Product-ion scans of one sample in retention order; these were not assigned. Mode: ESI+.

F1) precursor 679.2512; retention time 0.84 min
mz & Intensity \\
106.037 & 36 \\
226.952 & 36 \\
270.968 & 39 \\
308.994 & 34 \\
315.116 & 38 \\
321.105 & 57 \\
333.209 & 39 \\
337.102 & 647 \\
338.105 & 55 \\
363.189 & 67 \\
365.133 & 999 \\
365.728 & 38 \\
366.138 & 288 \\
367.140 & 65 \\
397.134 & 41 \\
479.460 & 45 \\
501.563 & 36 \\
509.018 & 34 \\
530.199 & 39 \\
547.021 & 36 \\
606.137 & 41 \\
647.192 & 43 \\

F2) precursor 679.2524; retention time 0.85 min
mz & Intensity \\
149.068 & 53 \\
208.957 & 36 \\
213.107 & 40 \\
271.007 & 42 \\
278.083 & 51 \\
313.160 & 47 \\
316.706 & 38 \\
317.995 & 44 \\
337.103 & 612 \\
338.102 & 100 \\
340.114 & 40 \\
365.133 & 999 \\
365.196 & 47 \\
366.136 & 273 \\
367.149 & 38 \\
404.154 & 55 \\
483.072 & 47 \\
486.486 & 42 \\
588.615 & 45 \\
591.286 & 36 \\
633.282 & 44 \\
637.341 & 42 \\

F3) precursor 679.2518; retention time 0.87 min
mz & Intensity \\
195.029 & 47 \\
208.024 & 47 \\
215.019 & 41 \\
265.047 & 45 \\
268.972 & 45 \\
277.059 & 45 \\
334.753 & 41 \\
337.103 & 629 \\
338.102 & 226 \\
339.113 & 49 \\
365.135 & 999 \\
366.138 & 311 \\
366.205 & 31 \\
367.141 & 61 \\
367.178 & 41 \\
378.143 & 39 \\
381.258 & 31 \\
441.774 & 67 \\
500.197 & 43 \\
513.860 & 39 \\
528.973 & 41 \\
547.110 & 47 \\

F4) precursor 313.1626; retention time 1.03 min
mz & Intensity \\
105.032 & 311 \\
141.021 & 43 \\
147.077 & 48 \\
148.140 & 37 \\
149.029 & 41 \\
149.058 & 999 \\
150.062 & 88 \\
154.059 & 47 \\
157.085 & 63 \\
161.023 & 41 \\
167.055 & 41 \\
177.089 & 360 \\
189.048 & 41 \\
197.042 & 37 \\
215.976 & 37 \\
231.034 & 43 \\
235.175 & 45 \\
261.020 & 47 \\
271.054 & 39 \\
295.139 & 37 \\
311.249 & 43 \\
313.159 & 170 \\

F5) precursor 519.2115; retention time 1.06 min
mz & Intensity \\
130.075 & 104 \\
142.066 & 166 \\
144.082 & 212 \\
146.057 & 566 \\
158.112 & 96 \\
159.089 & 92 \\
188.069 & 720 \\
189.074 & 100 \\
205.095 & 999 \\
206.099 & 92 \\
207.129 & 96 \\
244.127 & 108 \\
320.919 & 100 \\
321.105 & 96 \\
337.100 & 100 \\
347.144 & 121 \\
362.129 & 129 \\
413.183 & 96 \\
436.998 & 100 \\
480.471 & 108 \\
507.492 & 100 \\
511.987 & 104 \\

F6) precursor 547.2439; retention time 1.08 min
mz & Intensity \\
118.063 & 193 \\
144.076 & 142 \\
146.059 & 489 \\
147.070 & 72 \\
149.061 & 64 \\
159.092 & 62 \\
163.070 & 62 \\
171.064 & 121 \\
188.069 & 996 \\
189.070 & 102 \\
190.067 & 102 \\
205.095 & 999 \\
206.099 & 234 \\
233.076 & 102 \\
247.929 & 62 \\
275.965 & 62 \\
291.224 & 70 \\
337.104 & 207 \\
399.082 & 70 \\
475.199 & 64 \\
527.001 & 81 \\
527.479 & 64 \\

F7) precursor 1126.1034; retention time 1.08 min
mz & Intensity \\
130.062 & 79 \\
143.073 & 41 \\
144.081 & 40 \\
146.058 & 218 \\
159.089 & 47 \\
160.091 & 41 \\
188.069 & 916 \\
189.072 & 137 \\
205.096 & 999 \\
206.099 & 230 \\
206.139 & 41 \\
207.093 & 71 \\
321.932 & 38 \\
401.098 & 40 \\
435.304 & 40 \\
766.711 & 51 \\
790.052 & 43 \\
879.698 & 43 \\
922.011 & 380 \\
923.015 & 171 \\
924.007 & 58 \\
977.484 & 41 \\

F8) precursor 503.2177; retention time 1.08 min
mz & Intensity \\
112.992 & 80 \\
117.068 & 149 \\
118.064 & 191 \\
119.067 & 80 \\
130.065 & 88 \\
132.083 & 111 \\
144.078 & 145 \\
146.058 & 475 \\
147.063 & 96 \\
159.091 & 138 \\
180.004 & 80 \\
188.070 & 819 \\
189.076 & 84 \\
190.074 & 80 \\
205.096 & 999 \\
206.099 & 149 \\
233.039 & 77 \\
261.068 & 77 \\
281.058 & 80 \\
321.120 & 88 \\
366.135 & 134 \\
387.052 & 80 \\

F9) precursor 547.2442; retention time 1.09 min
mz & Intensity \\
118.063 & 41 \\
130.065 & 26 \\
132.080 & 79 \\
142.045 & 32 \\
144.078 & 70 \\
146.059 & 241 \\
147.059 & 36 \\
159.090 & 56 \\
170.061 & 49 \\
188.069 & 517 \\
189.076 & 75 \\
205.096 & 999 \\
206.100 & 149 \\
284.934 & 27 \\
337.103 & 198 \\
338.103 & 27 \\
348.139 & 28 \\
365.133 & 57 \\
366.135 & 34 \\
483.089 & 28 \\
498.474 & 28 \\
526.984 & 41 \\

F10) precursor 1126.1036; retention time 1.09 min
mz & Intensity \\
118.063 & 76 \\
130.064 & 73 \\
142.062 & 65 \\
146.058 & 355 \\
147.064 & 40 \\
170.060 & 65 \\
171.062 & 36 \\
188.069 & 995 \\
189.072 & 208 \\
205.096 & 999 \\
206.099 & 171 \\
565.967 & 39 \\
677.985 & 42 \\
681.123 & 36 \\
760.630 & 36 \\
789.991 & 91 \\
791.008 & 50 \\
800.385 & 34 \\
922.004 & 480 \\
923.010 & 108 \\
924.008 & 37 \\
932.083 & 37 \\

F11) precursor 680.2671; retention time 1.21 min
mz & Intensity \\
134.053 & 58 \\
199.034 & 37 \\
210.042 & 43 \\
219.075 & 47 \\
267.058 & 39 \\
313.058 & 39 \\
337.106 & 618 \\
338.106 & 111 \\
339.109 & 113 \\
349.922 & 43 \\
365.134 & 999 \\
366.142 & 341 \\
367.136 & 72 \\
369.115 & 60 \\
386.231 & 45 \\
475.124 & 49 \\
570.015 & 39 \\
573.133 & 49 \\
638.547 & 43 \\
651.554 & 49 \\
676.942 & 51 \\
677.299 & 53 \\

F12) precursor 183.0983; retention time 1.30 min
mz & Intensity \\
94.896 & 66 \\
97.967 & 214 \\
108.086 & 69 \\
121.066 & 90 \\
123.045 & 83 \\
123.079 & 97 \\
126.960 & 69 \\
128.004 & 93 \\
132.966 & 80 \\
136.075 & 80 \\
138.051 & 145 \\
141.959 & 138 \\
148.981 & 69 \\
153.088 & 76 \\
159.970 & 83 \\
164.070 & 69 \\
165.052 & 80 \\
168.105 & 86 \\
170.051 & 86 \\
176.075 & 80 \\
181.021 & 69 \\
183.098 & 999 \\

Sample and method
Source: Homo sapiens
Acquired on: maXis
Material: skin swab
Study: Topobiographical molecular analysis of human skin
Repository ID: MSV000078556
